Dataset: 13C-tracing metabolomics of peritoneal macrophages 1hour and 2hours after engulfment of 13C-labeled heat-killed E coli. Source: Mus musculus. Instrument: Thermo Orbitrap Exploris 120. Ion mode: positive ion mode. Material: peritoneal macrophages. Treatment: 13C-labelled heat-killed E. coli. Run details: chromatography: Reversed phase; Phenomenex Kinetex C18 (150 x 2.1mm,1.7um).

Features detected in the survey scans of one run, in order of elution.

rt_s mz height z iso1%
222 754.567 9.1e4 - -
222 79.029 7.0e4 - -
222 135.067 6.4e4 - -
222 192.138 5.9e4 - -
222 789.524 5.8e4 - -
222 874.555 5.6e4 - -
222 802.573 5.4e4 - -
223 118.086 5.7e5 - -
223 140.068 4.3e5 - -
223 818.569 1.4e5 - -
223 158.096 9.8e4 - -
223 824.538 9.1e4 - -
223 772.623 8.1e4 - -
223 722.511 8.1e4 - -
223 838.560 7.7e4 - -
223 805.556 7.4e4 - -
223 848.538 7.2e4 1 52
223 833.651 6.2e4 - -
223 725.558 7.9e5 1 40
223 796.586 3.5e5 1 55
223 766.539 3.3e5 1 54
223 768.555 2.7e5 1 61
223 816.589 2.6e5 1 48
223 345.897 1.6e5 - -
223 746.572 1.5e5 1 51
223 738.505 1.4e5 1 44
223 277.910 1.3e5 - -
223 794.571 1.3e5 - -
223 249.915 1.2e5 - -
223 413.885 1.2e5 - -
223 850.555 1.1e5 - -
223 84.510 8.6e4 - -
223 730.539 7.9e4 - -
223 81.619 7.6e4 - -
223 904.592 7.5e4 - -
223 720.556 7.0e4 - -
223 742.538 6.5e4 - -
223 690.507 5.8e4 - -
223 779.578 4.9e4 - -
223 810.601 8.6e5 1 50
